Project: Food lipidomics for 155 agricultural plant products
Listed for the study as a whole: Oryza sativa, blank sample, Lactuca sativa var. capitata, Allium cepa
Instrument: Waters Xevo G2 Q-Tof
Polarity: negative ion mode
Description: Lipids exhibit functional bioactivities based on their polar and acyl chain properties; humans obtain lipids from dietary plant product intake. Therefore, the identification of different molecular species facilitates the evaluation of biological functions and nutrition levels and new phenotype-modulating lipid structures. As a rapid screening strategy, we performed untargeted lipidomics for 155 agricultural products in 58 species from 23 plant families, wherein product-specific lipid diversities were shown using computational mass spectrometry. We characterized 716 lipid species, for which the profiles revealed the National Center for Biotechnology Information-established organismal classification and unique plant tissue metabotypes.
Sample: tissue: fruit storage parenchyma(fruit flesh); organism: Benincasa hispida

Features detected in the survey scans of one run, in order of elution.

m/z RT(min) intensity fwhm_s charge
101.935 6.50 1.8e2 3 -
842.586 6.50 1.8e2 4 -
898.657 6.50 1.7e2 2 -
870.618 6.51 5.0e2 3 -
902.694 6.51 2.0e2 2 -
134.038 6.51 1.9e2 3 -
146.968 6.52 2.2e2 2 -
151.051 6.52 1.8e2 2 -
842.613 6.52 1.8e2 2 -
876.647 6.52 1.9e2 3 -
1031.786 6.53 4.5e2 1 -
917.646 6.53 2.1e2 3 -
756.466 6.53 2.0e2 2 -
116.929 6.53 2.4e2 2 -
669.448 6.54 4.0e2 1 -
871.633 6.54 2.2e2 3 -
952.644 6.54 2.7e2 2 -
243.899 6.54 2.3e2 3 -
219.848 6.55 5.0e2 7 -
142.882 6.55 3.0e2 1 -
903.676 6.55 2.8e2 2 -
877.647 6.55 2.7e2 2 -
146.882 6.55 1.6e2 3 -
322.715 6.55 4.5e2 4 -
672.460 6.55 2.4e2 2 -
134.896 6.55 2.2e2 2 -
127.052 6.55 2.1e2 3 -
299.199 6.55 3.5e2 2 -
107.022 6.55 1.9e2 3 -
912.641 6.56 5.0e2 2 -
199.808 6.56 4.9e2 8 -
870.635 6.56 4.0e2 2 -
144.883 6.56 3.2e2 3 -
886.701 6.56 3.8e2 1 -
121.039 6.56 1.9e2 3 -
134.038 6.58 3.3e2 2 -
221.843 6.58 3.0e2 4 -
146.967 6.58 4.0e2 1 -
885.680 6.59 5.1e2 1 -
107.027 6.59 2.3e2 3 -
136.053 6.59 2.2e2 2 -
106.040 6.59 1.9e2 2 -
255.823 6.59 3.2e2 2 -
856.689 6.59 2.7e2 3 -
162.841 6.59 2.3e2 2 -
898.648 6.59 2.0e2 2 -
101.934 6.60 2.2e2 4 -
1443.935 6.60 4.5e2 2 1
123.060 6.60 2.8e2 3 -
181.944 6.60 2.4e2 2 -
888.689 6.60 2.4e2 2 -
696.464 6.61 2.6e2 2 -
324.713 6.61 2.3e2 2 -
146.970 6.61 2.6e2 4 -
106.043 6.61 2.4e2 3 -
318.728 6.62 2.2e2 3 -
672.477 6.62 1.8e2 2 -
904.697 6.62 1.6e2 2 -
116.931 6.62 2.0e2 2 -
898.672 6.62 1.7e2 2 -
695.468 6.62 2.9e2 2 -
868.601 6.62 2.2e2 5 -
669.456 6.63 4.4e2 7 -
144.880 6.63 3.7e2 2 -
219.843 6.63 3.4e2 2 -
1446.936 6.63 1.6e2 2 -
299.202 6.63 3.5e2 2 -
670.469 6.63 3.3e2 2 -
1445.961 6.64 2.3e2 3 -
878.671 6.64 1.7e2 6 -
136.052 6.64 3.1e2 2 -
904.678 6.64 2.4e2 2 -
322.718 6.64 4.1e2 3 -
884.635 6.64 3.6e2 2 -
756.463 6.64 2.0e2 3 -
146.966 6.65 3.9e2 2 -
102.935 6.65 2.0e2 3 -
130.045 6.65 1.9e2 1 -
1057.800 6.65 4.1e2 2 -
142.886 6.65 3.1e2 3 -
148.053 6.65 2.2e2 2 -
670.448 6.66 2.9e2 2 -
889.727 6.66 2.1e2 2 -
854.670 6.66 3.2e2 3 -
871.633 6.66 2.0e2 2 -
134.893 6.67 2.3e2 1 -
1059.788 6.67 2.2e2 2 -
1443.928 6.67 5.1e2 3 1
261.891 6.67 1.7e2 3 -
257.822 6.68 2.8e2 2 -
904.697 6.68 2.7e2 2 -
144.927 6.69 1.6e2 4 -
221.845 6.69 2.0e2 2 -
1443.932 6.71 4.0e2 2 -
693.449 6.71 3.0e2 3 -
116.027 6.71 2.6e2 2 -
322.719 6.71 2.5e2 2 -
136.055 6.71 1.6e2 3 -
219.848 6.71 3.7e2 3 -
870.620 6.72 4.4e2 13 -
